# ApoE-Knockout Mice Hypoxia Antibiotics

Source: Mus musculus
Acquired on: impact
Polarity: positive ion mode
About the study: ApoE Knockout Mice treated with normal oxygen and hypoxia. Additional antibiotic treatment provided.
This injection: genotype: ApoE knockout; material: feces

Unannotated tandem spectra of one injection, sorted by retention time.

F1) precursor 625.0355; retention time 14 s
623.0307 405
622.0287 999
559.0222 24
558.0171 65
541.0106 47
540.0058 175
477.9898 82
475.9927 51
455.9882 42
415.9737 37
413.9773 36
393.9708 43
331.9538 29

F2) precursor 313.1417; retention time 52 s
297.1611 150
260.0988 124
251.1494 127
240.1224 142
210.0899 116
202.0402 106
195.1146 104
192.0643 124
190.0933 122
181.0591 122
175.0870 101
169.1074 98
167.0859 98
166.0632 310
166.0270 101
165.0739 129
156.0779 132
155.0685 96
152.1154 158
151.0937 98
150.0928 132
149.0592 166
147.1012 98
146.0308 132
144.0785 153
142.0919 98
138.0558 116
120.0816 104
114.0674 999
111.0917 96
111.0540 145
110.0702 243
108.0671 106
107.0498 148
84.0765 129
84.0511 106

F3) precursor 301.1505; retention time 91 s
254.1505 116
227.1055 109
216.0739 89
215.1069 152
203.0577 109
196.0712 89
186.1277 94
186.0598 91
179.0671 106
176.0554 91
174.1003 91
168.1171 131
167.0962 134
166.0632 124
164.1286 99
158.0979 106
146.0549 96
141.0683 207
139.1261 144
138.0647 182
136.1172 89
131.9948 86
130.0901 114
129.1030 215
123.1014 89
123.0445 94
120.0832 91
120.0559 96
116.0747 86
115.0692 104
114.0667 999
114.0393 86
113.0558 91
107.0490 109
100.0726 202
84.0791 228

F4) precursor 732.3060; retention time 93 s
730.2246 78
613.7379 78
591.2149 99
590.2188 260
414.1868 91
370.1623 237
354.1659 89
352.1478 350
269.1207 104
265.1051 104
252.1100 122
251.1033 665
233.0819 118
224.1126 184
223.1094 674
215.0914 249
197.0785 116
189.0943 139
188.0928 999
186.0798 120
183.0634 103
182.0851 87
178.0801 99
174.1082 80
170.0837 95
168.0699 89
158.0804 82
154.0603 76
147.1133 74
142.0885 78
137.0634 84
136.0757 129
128.0722 125
115.0429 91
111.0469 118
110.0642 78

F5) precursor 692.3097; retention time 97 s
692.3067 86
622.0305 126
510.2263 266
418.1744 93
361.1176 104
348.0687 84
291.1757 99
290.1691 629
271.1161 108
230.1075 88
218.0634 79
210.0795 88
207.1046 83
203.1414 140
201.1071 102
199.0775 81
190.0948 90
189.0943 208
188.0926 999
170.0825 93
168.0665 162
165.0553 77
159.0779 311
155.0703 93
146.0831 104
141.0528 101
137.0583 119
132.1026 176
131.0821 162
113.0586 88
113.0227 79
111.0792 102
111.0462 113
111.0288 79
100.0806 81
86.0925 110

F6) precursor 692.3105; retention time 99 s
510.2207 180
456.7243 118
452.1695 87
420.1437 95
362.1819 87
346.1211 91
318.1537 137
315.1593 143
291.1636 123
290.1711 746
273.0928 86
255.1766 91
210.1128 112
200.0907 125
189.0890 182
188.0938 920
186.0788 111
183.0668 109
182.0485 146
176.0919 118
171.0760 105
168.0680 143
160.0788 93
159.0773 999
156.0754 86
150.0556 100
140.0296 89
136.0778 121
132.1031 134
132.0793 112
131.0813 287
126.0573 102
124.0777 105
97.0301 102
95.0514 89
71.9055 89

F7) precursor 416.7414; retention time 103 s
415.2117 67
354.1536 52
271.1115 55
257.1323 52
255.1141 53
246.1833 61
240.0971 54
225.1727 62
223.0691 56
211.1453 63
209.0631 169
208.0618 445
204.0832 57
201.1280 101
197.1319 69
190.1017 57
190.0466 85
189.1254 54
185.0928 89
183.1491 111
183.0953 52
175.1202 62
171.0753 142
162.0551 999
148.0616 53
147.1144 110
145.0643 56
143.0830 79
141.1032 51
139.0842 52
136.0797 85
130.0861 86
129.1018 87
120.0808 55
114.0691 57
86.0976 96

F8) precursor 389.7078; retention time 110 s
333.1768 518
313.1524 268
299.1422 237
271.1442 255
258.1432 319
242.1497 262
234.1209 433
217.0964 240
213.0891 224
200.0735 268
187.0704 385
183.1159 329
182.0624 229
179.1170 232
175.1115 252
175.0857 316
173.0765 298
159.0800 260
158.0608 212
157.0970 217
156.0799 214
147.1144 609
144.0818 247
143.1181 222
141.1015 252
141.0652 354
136.0769 494
132.0762 227
130.0869 560
130.0645 553
129.1029 752
129.0691 209
120.0803 999
110.0720 387
86.0969 533
84.0783 250

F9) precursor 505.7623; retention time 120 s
474.2575 67
374.2113 67
373.2059 319
310.1410 48
277.1213 120
276.1371 140
268.1486 74
267.1490 152
265.1094 59
258.1424 126
249.1238 106
244.1282 49
235.1067 75
228.1320 52
227.1030 169
215.1407 181
199.1078 180
197.1303 96
187.1413 53
185.1632 61
181.0992 63
171.1132 51
166.0862 112
159.0930 48
156.0765 52
155.0839 55
147.1127 144
146.0603 60
136.0738 69
130.0861 109
129.1033 90
121.0828 121
120.0808 999
110.0707 102
103.0542 104
86.0972 52

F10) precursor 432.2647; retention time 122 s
378.1634 243
292.1226 152
291.0617 165
283.1105 159
280.1021 225
279.0976 642
251.1044 203
249.1609 152
233.1656 181
225.0789 152
217.0961 212
215.1029 468
211.1450 174
199.1819 196
197.1278 170
188.0701 296
187.1079 549
185.1636 183
173.1284 225
171.1107 227
165.0565 163
164.0729 199
159.1115 254
159.0937 199
158.0979 185
148.1178 203
147.1146 298
146.0625 267
144.0815 225
136.0759 999
130.0872 267
129.1023 291
127.0876 247
120.0812 699
110.0677 190
86.0965 452

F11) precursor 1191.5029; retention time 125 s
1112.5439 39
1111.5397 100
1094.5331 23
1093.5343 29
1033.5851 44
1032.5886 69
1031.5851 118
1029.5763 23
1015.5740 36
1014.5754 60
1013.5787 128
996.5703 26
995.5641 21
517.2988 56
516.2983 143
514.2795 30
500.2886 53
499.2906 126
498.2866 617
483.2793 21
482.2816 35
481.2795 222
480.2772 609
479.2659 21
478.2627 66
464.2685 82
463.2695 255
462.2668 999
338.2546 21
337.2538 132
319.2416 20
126.0213 30

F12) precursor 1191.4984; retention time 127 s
1113.5500 32
1112.5487 52
1111.5435 77
1094.5294 25
1093.5375 37
1033.5959 66
1032.5873 65
1031.5884 124
1015.5842 40
1014.5786 61
1013.5792 80
995.5593 24
517.3000 25
516.2978 137
500.2893 62
499.2903 178
498.2880 499
482.2743 58
481.2799 231
480.2765 661
478.2594 35
465.2689 29
464.2665 65
463.2699 346
462.2662 999
338.2517 33
337.2531 87
319.2376 27
126.0215 29
